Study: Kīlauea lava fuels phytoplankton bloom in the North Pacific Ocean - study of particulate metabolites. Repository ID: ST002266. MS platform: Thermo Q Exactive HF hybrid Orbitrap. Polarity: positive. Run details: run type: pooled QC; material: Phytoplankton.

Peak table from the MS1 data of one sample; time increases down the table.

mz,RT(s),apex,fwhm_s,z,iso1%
213.925,595,3.5e4,12,-,-
104.031,595,6.3e5,500,-,-
101.980,595,1.2e5,5,-,-
200.201,595,6.6e4,4,-,-
130.008,596,2.0e5,65,-,-
257.211,596,4.1e4,3,-,-
101.769,596,3.9e4,26,-,-
102.091,596,8.5e4,3,-,-
111.024,596,4.1e4,4,-,-
99.014,596,5.7e4,12,-,-
111.092,596,4.0e4,8,-,-
349.214,596,3.8e4,6,-,-
295.190,599,1.0e5,3,-,-
277.180,599,9.2e4,3,-,-
214.253,599,4.6e4,14,-,-
167.126,599,3.1e4,9,-,-
102.088,599,1.2e5,9,-,-
122.618,599,6.4e4,11,-,-
145.073,599,5.6e4,16,-,-
110.081,599,5.4e4,14,-,-
211.004,599,4.0e4,48,-,-
216.983,599,3.5e4,8,-,-
153.998,600,3.4e4,5,-,-
366.241,600,3.3e4,2,-,-
303.884,601,7.6e4,5,-,-
211.988,601,5.5e4,11,-,-
274.035,601,5.0e4,4,-,-
90.009,601,4.2e4,2,-,-
112.520,601,3.6e4,10,-,-
101.060,601,3.2e4,42,-,-
190.983,601,3.1e4,6,-,-
130.533,601,5.4e5,13,-,-
95.044,601,3.2e5,19,-,-
185.965,601,1.0e5,4,-,-
102.092,601,9.2e4,9,-,-
246.955,601,9.2e4,3,-,-
226.991,601,6.7e4,4,-,-
111.024,601,4.9e4,7,-,-
331.204,601,4.7e4,9,-,-
100.076,602,5.3e5,38,-,-
132.035,602,6.3e4,3,-,-
168.999,602,3.9e4,220,-,-
200.012,602,3.5e4,33,-,-
190.058,602,3.4e4,20,-,-
187.962,602,3.4e4,3,-,-
92.037,602,2.9e5,6,-,-
315.196,602,8.6e4,3,-,-
302.305,603,2.4e5,4,1,20
295.227,603,6.7e4,12,-,-
209.154,603,3.1e4,5,-,-
102.301,604,4.0e4,17,-,-
99.014,604,3.8e4,4,-,-
279.159,605,4.0e5,3,1,18
190.050,605,1.7e5,3,-,-
167.034,605,8.2e4,2,-,-
193.063,605,3.2e4,22,-,-
101.980,606,1.3e5,3,-,-
122.476,606,7.3e4,6,-,-
138.932,606,4.9e4,13,-,-
213.925,606,4.7e4,11,-,-
90.009,606,4.3e4,5,-,-
111.024,606,3.4e4,5,-,-
146.887,606,3.1e4,2,-,-
251.201,607,1.5e5,4,1,20
155.107,607,2.2e5,3,-,-
223.206,607,1.7e5,3,-,-
291.193,607,5.5e4,2,-,-
151.097,607,3.1e4,21,-,-
123.117,607,3.1e4,3,-,-
331.203,608,4.2e4,3,-,-
113.518,608,4.2e4,16,-,-
99.014,608,4.0e4,5,-,-
277.216,608,3.1e4,4,-,-
349.214,608,4.3e4,3,-,-
116.053,608,3.2e4,32,-,-
255.232,609,4.8e4,5,-,-
184.037,610,8.7e4,301,-,-
126.542,610,5.5e4,42,-,-
239.164,611,4.6e4,3,-,-
111.024,611,3.5e4,5,-,-
102.092,611,1.0e5,2,-,-
163.001,611,4.1e4,113,-,-
260.935,611,3.1e4,4,-,-
258.279,612,1.7e5,3,1,19
132.035,612,5.8e4,10,-,-
90.009,612,5.0e4,5,-,-
342.192,612,4.1e4,5,-,-
101.060,612,3.2e4,9,-,-
325.238,613,1.3e5,3,1,30
282.857,613,3.2e4,30,-,-
307.227,613,6.1e4,4,-,-
349.214,613,3.5e4,2,-,-
180.574,614,3.4e4,3,-,-
102.092,614,9.4e4,9,-,-
101.980,615,1.1e5,5,-,-
99.014,615,5.4e4,6,-,-
109.959,615,5.1e4,6,-,-
221.117,615,3.2e5,3,1,15
147.044,615,1.8e5,3,-,-
102.088,615,1.2e5,3,-,-
259.169,615,9.3e4,3,-,-
165.055,615,8.3e4,3,-,-
219.607,615,7.4e4,3,-,-
122.618,615,6.9e4,18,-,-
145.073,615,6.6e4,5,-,-
240.120,615,5.4e4,4,-,-
139.104,615,5.0e4,6,-,-
203.107,615,4.1e4,3,-,-
167.125,615,3.7e4,5,-,-
90.008,616,3.9e4,6,-,-
151.112,616,3.2e4,14,-,-
95.044,616,3.3e5,8,-,-
417.703,616,3.3e4,14,-,-
718.022,617,3.1e4,18,-,-
399.251,618,8.8e4,3,-,-
99.014,618,6.4e4,4,-,-
304.690,618,5.0e4,24,-,-
112.520,618,4.5e4,12,-,-
335.860,618,3.8e4,118,-,-
305.269,619,5.7e4,3,-,-
322.295,619,5.5e4,4,-,-
216.983,619,4.1e4,9,-,-
112.018,620,6.0e5,8,-,-
109.522,620,5.4e5,16,-,-
139.988,620,4.6e5,5,-,-
132.531,620,4.1e5,11,-,-
167.999,620,3.9e5,259,-,-
141.983,620,2.0e5,8,-,-
165.983,620,1.9e5,23,-,-
110.519,620,1.9e5,5,-,-
155.991,620,1.9e5,12,1,14
244.957,620,1.9e5,2,-,-
108.023,620,1.8e5,11,-,-
111.522,620,1.2e5,18,-,-
185.965,620,1.1e5,3,-,-
117.028,620,1.1e5,4,-,-
183.010,620,1.0e5,6,-,-
246.954,620,9.4e4,3,-,-
113.017,620,9.3e4,3,-,-
254.986,620,8.4e4,3,-,-
226.991,620,8.1e4,3,-,-
131.035,620,7.9e4,5,-,-
303.884,620,7.6e4,8,-,-
226.012,620,7.1e4,7,-,-
150.996,620,7.0e4,9,-,-
90.009,620,6.8e4,5,-,-
170.469,620,6.6e4,4,-,-
192.022,620,6.2e4,5,-,-
90.507,620,5.9e4,8,-,-
133.530,620,5.5e4,6,-,-
98.014,620,5.5e4,10,-,-
228.933,620,5.4e4,8,-,-
285.984,620,5.1e4,6,-,-
200.012,620,5.1e4,9,-,-
327.251,620,4.5e4,4,-,-
261.242,620,4.4e4,3,-,-
112.967,620,4.2e4,7,-,-
173.957,620,3.8e4,7,-,-
91.505,620,3.7e4,5,-,-
249.939,620,3.5e4,12,-,-
171.959,620,3.4e4,6,-,-
339.854,620,3.3e4,27,-,-
130.533,620,6.6e5,21,-,-
94.066,620,1.9e5,148,-,-
211.988,620,9.1e4,9,-,-
129.536,620,5.3e4,11,-,-
179.014,620,4.5e4,6,-,-
179.126,620,4.2e4,43,-,-
190.983,620,3.7e4,4,-,-
219.976,620,3.5e4,9,-,-
233.967,620,3.5e4,13,-,-
153.998,620,3.4e4,5,-,-
283.225,620,3.3e4,2,-,-
134.096,620,3.3e4,26,-,-
221.994,620,3.2e4,12,-,-
163.075,621,1.1e5,4,-,-
196.550,621,7.6e4,6,-,-
195.051,621,5.2e4,6,-,-
343.154,621,5.1e4,3,-,-
113.518,621,3.5e4,16,-,-
370.066,622,1.6e5,22,1,17
167.548,622,1.2e5,14,-,-
172.153,622,8.6e4,24,-,-
187.126,622,7.8e4,13,-,-
274.090,622,7.3e4,6,-,-
190.058,622,5.7e4,18,-,-
258.243,622,4.3e4,10,-,-
155.107,622,3.7e4,30,-,-
150.128,622,3.2e4,17,-,-
114.092,622,3.7e5,63,-,-
180.073,622,2.2e5,15,2,21
199.181,622,1.4e5,13,-,-
212.032,622,9.8e4,381,-,-
231.116,622,8.6e4,15,-,-
159.030,622,7.6e4,24,-,-
198.185,622,7.0e4,10,-,-
160.031,622,6.2e4,7,-,-
228.105,622,5.5e4,17,-,-
142.004,622,5.4e4,22,-,-
224.988,622,5.0e4,12,-,-
160.023,622,4.8e4,16,-,-
262.050,622,4.8e4,24,-,-
209.573,622,4.8e4,23,-,-
320.057,622,4.1e4,17,-,-
142.996,622,4.0e4,8,-,-
108.058,622,3.3e4,7,-,-
92.037,623,2.9e5,21,-,-
95.050,623,2.5e5,5,-,-
148.112,623,1.0e5,17,-,-
301.216,623,5.0e4,3,-,-
130.159,623,3.5e4,117,-,-
312.253,623,3.5e4,2,-,-
293.175,623,1.3e5,3,-,-
102.092,623,1.1e5,5,-,-
186.185,623,7.3e4,12,-,-
380.095,623,7.2e4,10,-,-
535.838,623,4.1e4,10,-,-
95.044,624,3.2e5,7,-,-
494.812,624,4.7e4,8,-,-
184.933,624,3.5e4,23,-,-
143.048,624,3.2e4,9,-,-
99.014,624,4.5e4,6,-,-
110.060,624,3.6e4,52,-,-
111.092,624,3.4e4,12,-,-
271.227,625,1.8e5,4,1,14
111.024,625,4.2e4,15,-,-
90.526,625,4.7e5,38,-,-
101.769,625,4.4e4,9,-,-
102.301,625,4.3e4,8,-,-
90.009,625,4.2e4,11,-,-
213.283,625,4.1e4,12,-,-
181.072,625,3.9e4,14,-,-
214.901,625,3.7e4,11,-,-
140.143,625,3.6e4,24,-,-
144.532,625,3.2e4,3,-,-
142.939,626,3.6e4,24,-,-
92.037,626,2.8e5,3,-,-
189.065,626,3.8e4,11,-,-
716.025,626,3.3e4,15,-,-
400.771,627,3.1e4,43,-,-
143.011,627,2.7e5,71,-,-
213.925,627,7.5e4,11,3,56
317.940,627,6.4e4,124,-,-
102.092,628,1.1e5,5,-,-
219.174,628,4.0e4,7,-,-
101.060,628,3.2e4,18,-,-
249.185,628,2.5e5,4,1,18
133.530,628,3.2e4,7,-,-
99.014,629,4.5e4,8,-,-
95.044,629,3.3e5,8,-,-
324.843,629,9.0e4,108,-,-
125.045,629,5.7e4,52,-,-
92.037,630,2.7e5,3,-,-
242.284,630,2.4e5,4,1,16
321.243,630,1.9e5,4,1,22
104.107,630,4.0e4,70,-,-
399.123,630,3.2e4,2,-,-
235.169,631,5.7e5,4,1,18
256.300,631,3.2e4,4,-,-
94.546,632,2.4e5,11,-,-
119.069,632,4.0e5,67,-,-
220.079,632,4.0e4,36,-,-
171.960,632,3.1e4,6,-,-
98.513,633,4.9e5,6,-,-
317.211,633,3.2e4,2,-,-
95.044,633,3.1e5,9,-,-
147.031,634,4.5e5,501,-,-
227.201,634,4.0e4,13,-,-
280.907,634,3.3e4,25,-,-
260.936,634,3.2e4,5,-,-
327.078,634,4.5e5,3,1,19
326.197,634,1.0e5,3,-,-
210.035,634,3.1e4,34,-,-
98.512,635,4.8e5,3,-,-
109.042,635,9.8e4,112,-,-
99.014,635,3.7e4,2,-,-
151.097,637,3.4e4,20,-,-
268.881,637,5.9e4,39,-,-
196.007,637,4.4e4,5,-,-
151.005,637,3.8e4,21,-,-
269.247,637,3.4e4,3,-,-
171.100,637,3.3e4,21,-,-
321.243,637,1.5e5,3,1,21
336.869,637,4.0e4,103,-,-
267.918,637,3.4e4,46,-,-
239.201,638,4.5e4,3,-,-
299.306,638,3.8e4,2,-,-
111.081,638,3.2e4,76,-,-
102.088,639,1.1e5,3,-,-
105.045,639,9.7e4,142,-,-
122.618,639,6.1e4,8,-,-
214.252,639,5.5e4,7,-,-
110.080,639,4.4e4,8,-,-
139.103,639,4.0e4,8,-,-
90.009,639,3.5e4,6,-,-
167.125,639,3.4e4,7,-,-
250.988,639,3.1e4,13,-,-
101.980,639,1.3e5,5,-,-
278.910,639,1.0e5,363,-,-
144.890,639,7.2e4,6,-,-
166.899,639,3.7e4,12,-,-
221.154,639,3.4e4,10,-,-
99.014,639,3.3e4,8,-,-
417.703,639,3.2e4,15,-,-
123.046,640,3.2e5,417,-,-
122.476,640,8.1e4,5,-,-
111.024,640,3.4e4,18,-,-
343.154,641,2.1e5,7,1,30
105.034,641,9.0e4,7,-,-
276.933,641,3.5e4,81,-,-
163.075,641,5.9e5,7,1,11
365.136,641,2.0e5,7,1,21
360.181,641,1.6e5,6,1,25
328.837,641,6.2e4,77,-,-
388.212,641,5.5e4,6,-,-
118.047,641,3.1e4,9,-,-
129.040,642,5.8e4,73,-,-
115.016,642,3.2e4,13,-,-
199.008,643,3.7e4,118,-,-
92.037,644,3.1e5,16,-,-
279.159,644,2.9e5,7,1,18
190.050,644,9.9e4,7,-,-
334.872,644,4.1e4,90,-,-
205.086,644,3.9e4,5,-,-
95.044,645,2.9e5,5,-,-
341.266,645,4.4e4,2,-,-
101.985,645,7.3e4,79,-,-
475.297,645,7.0e4,3,1,35
336.311,645,4.4e4,4,-,-
319.284,645,4.4e4,3,-,-
90.009,645,3.3e4,5,-,-
98.512,646,4.9e5,14,-,-
273.185,647,3.3e4,4,-,-
95.044,647,2.5e5,2,-,-
275.258,647,7.2e4,3,-,-
716.025,648,3.4e4,36,-,-
102.088,649,1.0e5,2,-,-
122.618,649,6.4e4,2,-,-
132.035,649,6.4e4,2,-,-
145.073,649,5.8e4,3,-,-
214.253,649,4.2e4,6,-,-
110.080,649,4.2e4,4,-,-
139.103,649,4.1e4,5,-,-
166.899,649,3.5e4,2,-,-
146.886,649,3.3e4,5,-,-
167.126,649,3.3e4,2,-,-
143.060,649,2.6e5,141,-,-
213.924,649,4.5e4,6,-,-
90.009,650,4.1e4,4,-,-
124.544,651,4.2e5,369,-,-
370.295,651,3.1e4,4,-,-
92.037,651,3.0e5,5,-,-
90.526,651,4.1e5,5,-,-
98.513,652,4.7e5,9,-,-
718.022,652,3.6e4,59,-,-
92.037,653,2.9e5,4,-,-
132.035,653,5.7e4,2,-,-
196.007,653,3.7e4,4,-,-
118.047,653,3.1e4,6,-,-
303.884,654,8.4e4,4,-,-
535.838,654,3.1e4,4,-,-
130.533,654,3.9e5,41,-,-
132.035,654,6.1e4,8,-,-
102.301,654,3.2e4,20,-,-
228.232,655,6.9e4,9,-,-
266.884,655,6.7e4,106,-,-
199.014,655,1.8e5,425,-,-
146.887,655,3.2e4,3,-,-
101.980,656,1.4e5,4,-,-
102.089,656,8.9e4,6,-,-
122.620,656,5.1e4,6,-,-
214.257,656,4.4e4,5,-,-
256.264,656,3.9e4,3,-,-
95.050,656,1.6e5,25,-,-
232.170,656,6.0e4,4,-,-
139.105,656,3.4e4,3,-,-
110.082,656,3.2e4,2,-,-
139.103,656,3.2e4,10,-,-
134.096,656,3.2e4,31,-,-
110.080,656,3.2e4,15,-,-
102.088,656,8.8e4,10,-,-
145.075,656,4.9e4,12,-,-
92.037,657,3.1e5,3,1,8
94.546,657,2.4e5,26,-,-
482.405,657,3.3e4,3,-,-
91.055,658,5.9e5,3,1,8
90.526,658,4.1e5,26,-,-
121.029,658,4.7e4,4,-,-
438.379,658,4.3e4,4,-,-
330.170,658,3.3e4,3,-,-
392.830,658,3.2e4,33,-,-
190.050,658,2.5e5,4,1,12
358.201,658,2.2e5,3,1,26
335.125,658,2.0e5,3,1,20
205.086,658,2.0e5,3,-,-
397.096,658,6.1e4,2,-,-
343.097,658,6.1e4,3,-,-
190.058,658,3.4e4,32,-,-
114.092,659,3.9e5,134,-,-
95.044,659,3.4e5,14,-,-
